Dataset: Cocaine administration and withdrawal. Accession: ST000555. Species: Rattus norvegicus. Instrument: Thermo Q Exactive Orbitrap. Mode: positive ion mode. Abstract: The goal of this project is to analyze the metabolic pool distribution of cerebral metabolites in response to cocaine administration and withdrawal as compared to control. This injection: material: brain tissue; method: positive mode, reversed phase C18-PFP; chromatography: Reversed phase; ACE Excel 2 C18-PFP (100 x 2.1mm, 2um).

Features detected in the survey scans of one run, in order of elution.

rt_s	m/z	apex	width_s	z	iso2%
163	739.9	2.9e4	2	1	-
163	330.9	2.7e4	3	-	-
163	704.9	2.7e4	4	-	-
163	470.0	2.7e4	1	1	-
163	711.4	2.5e4	4	-	-
163	836.3	2.5e4	6	-	-
163	963.3	2.5e4	2	-	-
163	559.6	7.5e4	2	-	-
163	460.9	6.3e4	1	1	28
163	724.4	6.1e4	3	-	-
163	312.9	3.6e4	4	-	-
163	352.9	3.6e4	3	-	-
163	156.2	3.4e4	2	-	-
163	822.3	2.9e4	1	-	-
163	497.8	2.3e4	4	-	-
164	154.2	1.0e5	2	-	-
164	350.9	9.8e4	2	1	-
164	559.3	7.0e4	5	-	-
164	343.8	6.0e4	2	-	-
164	722.6	5.7e4	2	1	-
164	349.9	5.2e4	2	-	-
164	230.3	5.0e4	3	-	-
164	931.6	4.8e4	3	-	-
164	262.0	4.1e4	3	-	-
164	233.1	3.5e4	7	-	-
164	823.3	3.2e4	3	-	-
164	416.1	3.1e4	3	-	-
164	995.6	2.9e4	4	1	-
164	229.5	2.9e4	2	-	-
164	372.0	2.8e4	2	-	-
164	937.8	2.7e4	3	-	-
164	272.5	2.3e4	3	-	-
164	315.1	2.2e4	3	1	-
164	369.8	7.7e4	2	-	-
164	231.7	5.7e4	2	-	-
164	383.9	4.8e4	2	-	-
164	721.7	4.6e4	3	-	-
164	698.6	3.7e4	2	-	-
164	798.1	3.5e4	2	-	-
164	898.6	3.4e4	2	-	-
164	613.6	3.4e4	3	-	-
164	379.9	3.1e4	4	-	-
164	768.2	2.4e4	11	-	-
164	817.9	2.4e4	1	-	-
165	699.1	7.9e4	4	-	-
165	938.7	3.1e4	2	-	-
165	853.4	2.9e4	3	-	-
165	966.7	2.4e4	2	-	-
165	670.2	9.0e4	2	-	-
165	573.5	3.7e4	2	-	-
165	947.9	3.6e4	3	-	-
165	718.6	3.5e4	3	-	-
165	990.8	3.0e4	2	-	-
165	526.2	2.9e4	3	-	-
165	989.8	2.8e4	2	-	-
165	760.5	2.6e4	3	-	-
165	932.6	2.6e4	4	-	-
165	596.3	2.5e4	2	-	-
165	457.3	4.9e4	2	-	-
165	715.0	3.5e4	5	-	-
165	824.2	3.4e4	6	1	-
165	717.3	3.3e4	3	-	-
165	876.5	3.0e4	3	-	-
165	374.1	2.9e4	6	-	-
165	740.5	2.8e4	2	-	-
165	736.6	2.7e4	5	-	-
165	893.1	2.6e4	2	-	-
165	558.9	2.3e4	2	-	-
165	511.8	2.2e4	8	-	-
166	654.9	6.2e4	4	-	-
166	536.0	5.2e4	2	-	-
166	502.5	4.0e4	6	-	-
166	795.2	2.7e4	4	-	-
166	347.4	2.3e4	2	-	-
166	339.3	4.4e4	1	-	-
166	766.4	4.0e4	2	-	-
166	340.3	3.4e4	2	-	-
166	673.0	3.3e4	2	-	-
166	206.6	2.7e4	4	-	-
166	947.6	2.7e4	2	-	-
166	618.4	2.7e4	4	-	-
166	301.3	2.3e4	5	-	-
166	720.6	2.1e4	5	-	-
167	396.7	5.0e4	2	-	-
167	964.4	2.8e4	3	-	-
167	840.2	2.4e4	2	-	-
167	429.2	2.3e4	4	-	-
167	766.0	2.3e4	4	-	-
167	594.4	2.1e4	2	-	-
167	238.2	8.2e4	2	1	-
167	373.1	7.3e4	4	-	-
167	240.2	4.3e4	2	-	-
167	332.1	3.6e4	7	-	-
167	495.2	3.6e4	4	-	-
167	644.3	3.2e4	2	-	-
167	790.5	2.5e4	4	-	-
167	511.1	2.1e4	2	-	-
167	334.2	6.5e4	2	1	-
167	510.4	3.9e4	4	-	-
167	299.2	2.4e4	3	-	-
168	435.4	5.6e4	3	-	-
168	809.4	4.4e4	4	-	-
168	714.3	4.2e4	3	-	-
168	321.1	2.8e4	2	-	-
168	669.1	2.5e4	5	-	-
168	561.2	2.2e4	3	1	-
168	784.0	2.2e4	4	-	-
168	652.3	9.8e4	4	1	-
168	473.1	6.4e4	3	-	-
168	739.7	5.4e4	3	-	-
168	531.3	4.8e4	4	-	-
168	980.8	3.8e4	3	-	-
168	846.0	3.2e4	4	-	-
168	725.5	3.1e4	3	-	-
168	520.8	2.3e4	4	-	-
168	831.9	2.2e4	2	-	-
168	684.5	2.1e4	4	-	-
169	161.1	9.6e4	2	-	-
169	983.2	3.5e4	2	-	-
169	819.3	2.9e4	4	-	-
169	522.0	2.5e4	3	-	-
169	566.3	2.2e4	4	-	-
169	550.3	5.7e4	2	-	-
169	665.3	2.8e4	4	-	-
169	693.1	2.5e4	5	-	-
169	650.1	2.4e4	2	-	-
170	969.6	7.3e4	2	-	-
170	212.1	6.9e4	3	-	-
170	393.5	6.7e4	2	-	-
170	340.3	6.1e4	3	-	-
170	371.2	5.3e4	2	1	-
170	430.3	4.1e4	2	-	-
170	574.3	3.8e4	2	-	-
170	680.4	3.7e4	4	-	-
170	402.3	3.4e4	2	1	-
170	229.1	3.4e4	2	-	-
170	499.4	3.0e4	4	-	-
170	687.3	2.6e4	2	-	-
170	665.6	2.5e4	6	-	-
170	94.2	2.5e4	8	-	-
170	341.3	2.4e4	2	-	-
170	843.5	2.4e4	3	-	-
170	549.1	2.4e4	5	-	-
170	467.3	2.2e4	1	-	-
170	605.4	5.0e4	4	1	-
170	234.0	4.0e4	19	-	-
170	462.2	2.9e4	5	-	-
170	550.8	2.8e4	2	-	-
170	668.7	2.8e4	5	-	-
170	702.0	4.1e4	4	1	-
170	315.2	4.1e4	2	-	-
170	717.4	3.3e4	3	-	-
170	301.1	2.7e4	2	-	-
170	733.6	2.6e4	3	-	-
171	532.6	1.0e5	3	1	-
171	526.7	6.3e4	4	-	-
171	717.0	2.9e4	5	-	-
171	621.9	2.4e4	4	-	-
171	900.5	2.2e4	3	-	-
171	538.4	6.6e4	4	-	-
171	527.0	6.4e4	3	-	-
171	276.1	4.6e4	2	-	-
171	237.1	3.9e4	2	-	-
171	211.0	3.5e4	8	-	-
171	244.3	2.2e4	4	-	-
171	692.7	2.1e4	5	-	-
172	333.1	3.9e4	2	-	-
172	334.2	3.6e4	2	-	-
172	710.2	2.4e4	3	-	-
172	751.6	2.4e4	4	-	-
172	293.2	2.3e4	2	-	-
172	994.3	2.3e4	5	-	-
172	546.7	2.2e4	3	-	-
172	271.1	8.1e4	2	1	-
172	399.2	7.3e4	2	1	19
172	267.1	5.2e4	2	-	-
172	475.9	5.1e4	2	-	-
172	484.9	3.8e4	3	-	-
172	806.0	3.3e4	3	1	-
172	769.5	3.1e4	3	-	-
172	634.8	3.0e4	5	-	-
172	476.9	2.9e4	2	-	-
172	775.0	2.6e4	3	1	-
172	646.7	2.5e4	2	-	-
172	771.6	2.4e4	3	1	-
172	760.4	2.9e4	2	1	-
172	447.2	2.7e4	2	-	-
173	674.7	7.7e4	4	1	18
173	570.6	6.9e4	2	-	-
173	602.1	6.5e4	3	1	-
173	595.2	3.9e4	4	-	-
173	401.7	3.6e4	3	-	-
173	472.2	2.5e4	4	-	-
173	602.5	2.1e4	5	-	-
173	500.8	7.5e4	4	-	-
173	314.2	7.4e4	2	-	-
173	628.1	7.3e4	3	-	-
173	789.4	6.1e4	3	1	-
173	973.6	5.1e4	2	-	-
173	547.1	4.6e4	4	1	-
173	105.1	4.0e4	108	-	-
173	474.1	3.6e4	3	-	-
173	467.3	3.5e4	2	-	-
173	625.2	3.4e4	3	-	-
173	278.1	3.1e4	4	-	-
174	810.9	9.9e4	2	-	-
174	500.5	9.3e4	3	-	-
174	241.2	3.5e4	2	-	-
174	700.2	2.5e4	3	-	-
174	793.1	2.2e4	4	-	-
174	456.8	2.2e4	4	-	-
174	534.9	3.6e4	3	-	-
174	624.3	2.9e4	5	-	-
174	418.2	2.7e4	3	-	-
174	764.9	2.7e4	3	-	-
174	206.3	2.7e4	6	-	-
174	529.3	2.5e4	3	-	-
174	624.7	2.5e4	5	-	-
175	808.7	4.8e4	5	-	-
175	529.0	4.5e4	3	-	-
175	327.1	3.2e4	2	-	-
175	773.5	2.4e4	4	-	-
175	837.9	2.4e4	2	-	-
175	654.9	6.2e4	2	-	-
175	616.9	4.9e4	2	1	-
175	818.2	4.7e4	3	-	-
175	755.8	4.5e4	2	1	-
175	705.1	3.3e4	4	-	-
175	574.8	2.6e4	3	1	-
176	373.1	9.1e4	3	1	-
176	642.0	6.6e4	3	-	-
176	612.9	4.1e4	4	1	-
176	645.6	2.9e4	5	-	-
176	817.7	2.5e4	4	-	-
176	545.4	2.3e4	2	-	-
176	778.6	2.3e4	5	-	-
176	969.1	2.2e4	4	-	-
176	513.9	4.6e4	2	-	-
176	563.7	3.4e4	4	-	-
176	82.9	3.3e4	3	-	-
176	529.8	3.3e4	3	-	-
176	855.3	3.0e4	3	1	-
176	530.2	2.9e4	4	1	-
176	616.1	2.2e4	4	-	-
176	737.9	2.2e4	2	-	-
176	411.8	8.2e4	2	-	-
176	413.7	6.4e4	2	-	-
176	277.3	5.1e4	2	-	-
176	300.2	4.2e4	2	-	-
176	305.8	4.1e4	3	-	-
176	303.8	3.8e4	2	-	-
176	748.4	3.7e4	3	-	-
176	274.2	3.6e4	3	-	-
176	816.9	2.9e4	4	-	-
176	845.7	2.6e4	2	-	-
176	387.5	2.2e4	3	-	-
177	275.2	6.5e4	2	-	-
177	329.8	3.7e4	3	-	-
177	885.1	3.6e4	3	-	-
177	918.5	3.5e4	2	-	-
177	303.3	3.2e4	3	-	-
177	585.6	2.8e4	2	-	-
177	772.0	2.7e4	5	-	-
177	389.8	2.6e4	2	-	-
177	996.8	2.5e4	2	-	-
177	775.5	2.5e4	4	-	-
177	587.8	2.2e4	6	-	-
177	515.4	2.2e4	5	-	-
177	877.4	7.2e4	2	1	-
177	969.8	4.4e4	2	-	-
177	970.4	2.6e4	3	-	-
177	348.3	2.4e4	3	-	-
177	653.6	2.4e4	2	-	-
177	994.4	2.2e4	2	1	-
177	213.0	6.8e4	2	-	-
177	214.0	4.2e4	2	-	-
177	236.2	4.1e4	2	-	-
177	862.8	3.8e4	4	-	-
177	506.3	3.6e4	3	-	-
177	850.4	3.2e4	2	-	-
177	659.7	3.0e4	4	-	-
177	602.7	2.7e4	2	-	-
178	479.7	1.0e5	2	1	-
178	142.2	1.0e5	2	-	-
178	647.9	6.0e4	3	-	-
178	415.3	5.5e4	1	-	-
178	519.8	4.5e4	4	-	-
178	647.0	3.1e4	3	-	-
178	633.8	2.7e4	2	-	-
178	545.0	2.1e4	2	-	-
178	143.2	3.9e4	106	-	-
178	638.5	3.4e4	2	-	-
178	538.7	3.4e4	2	-	-
178	446.2	3.4e4	1	-	-
178	610.1	3.0e4	3	-	-
178	746.5	2.5e4	3	-	-
178	597.9	2.4e4	5	-	-
178	717.9	2.3e4	5	-	-
178	543.2	2.3e4	2	-	-
179	250.0	7.5e4	2	-	-
179	729.3	4.0e4	4	1	-
179	663.4	3.4e4	3	-	-
179	612.5	3.3e4	4	-	-
179	851.0	3.1e4	2	-	-
179	697.2	3.1e4	2	-	-
179	615.1	2.7e4	2	-	-
179	875.4	2.4e4	4	-	-
179	193.2	2.4e4	10	-	-
179	640.6	2.2e4	5	-	-
179	666.6	6.6e4	2	1	-
179	810.7	5.3e4	3	1	-
179	632.6	3.5e4	2	-	-
179	970.1	3.1e4	4	-	-
179	640.2	2.8e4	6	-	-
179	639.2	2.6e4	4	-	-
180	882.0	2.2e4	4	-	-
180	210.0	5.6e4	23	-	-
180	682.8	3.0e4	2	-	-
180	633.1	2.3e4	3	-	-
180	531.9	2.3e4	2	-	-
180	794.6	6.8e4	3	-	-
180	560.2	4.3e4	2	-	-
180	838.7	3.6e4	2	-	-
181	262.1	5.3e4	2	-	-
181	243.1	5.0e4	2	-	-
181	607.2	4.8e4	3	1	-
181	162.1	4.6e4	12	-	-
181	660.8	3.4e4	2	1	-
181	248.2	3.2e4	2	-	-
181	260.0	3.2e4	2	-	-
181	94.9	2.6e4	3	-	-
181	912.2	2.1e4	3	-	-
181	590.2	1.0e5	3	-	-
181	559.6	8.8e4	4	-	-
181	786.6	8.0e4	3	1	-
181	279.2	7.7e4	3	-	-
181	684.5	6.0e4	2	1	-
181	280.2	5.8e4	2	-	-
181	595.1	5.5e4	4	-	-
181	606.8	4.6e4	4	-	-
181	278.5	3.9e4	2	-	-
181	281.2	2.4e4	2	-	-
181	636.4	2.1e4	4	-	-
182	216.2	9.4e4	2	-	-
182	618.0	3.4e4	2	-	-
182	793.0	3.3e4	2	-	-
182	333.2	3.2e4	2	-	-
182	318.3	2.7e4	2	-	-
182	317.2	2.5e4	3	-	-
182	462.2	3.1e4	4	-	-
182	557.9	2.1e4	3	-	-
183	346.2	8.8e4	2	-	-
183	347.2	7.3e4	2	-	-
183	328.2	3.7e4	3	1	-
183	345.6	3.3e4	2	-	-
183	229.1	3.2e4	3	-	-
183	462.3	3.1e4	3	-	-
183	884.7	2.8e4	2	-	-
183	273.1	5.1e4	2	-	-
183	767.3	4.8e4	4	-	-
183	348.2	3.9e4	2	-	-
183	349.2	3.2e4	2	-	-
183	225.2	3.2e4	3	-	-
183	311.1	2.3e4	2	-	-
183	829.2	2.3e4	3	-	-
183	713.6	1.0e5	2	1	18
183	211.2	6.6e4	4	-	-
183	358.1	6.1e4	2	1	-
183	959.1	3.6e4	3	-	-
183	274.1	3.3e4	3	-	-
183	639.3	2.2e4	5	-	-
184	767.7	9.8e4	2	-	-
184	639.8	4.4e4	3	-	-
184	209.0	4.0e4	7	-	-
184	617.4	3.5e4	6	-	-
184	496.3	2.2e4	2	-	-
184	278.2	3.4e4	2	-	-
184	787.9	2.5e4	2	-	-
184	326.3	2.1e4	2	-	-
185	550.3	4.2e4	2	1	-
185	279.2	3.9e4	3	-	-
185	332.2	3.1e4	3	-	-
185	788.6	2.4e4	3	-	-
185	578.6	7.7e4	3	1	-
185	591.8	5.3e4	3	-	-
185	616.7	5.0e4	5	-	-
185	264.3	2.6e4	3	-	-
185	774.4	2.6e4	5	-	-
185	586.1	2.3e4	3	-	-
186	348.3	6.2e4	2	-	-
186	481.4	3.9e4	2	-	-
186	232.1	3.8e4	3	-	-
186	813.3	4.3e4	2	1	-
186	775.4	2.6e4	5	-	-
186	95.3	8.1e4	4	-	-
186	352.2	5.3e4	2	1	-
187	172.2	4.9e4	31	-	-
187	775.8	3.0e4	3	-	-
187	256.1	2.6e4	5	-	-
187	868.0	2.5e4	2	-	-
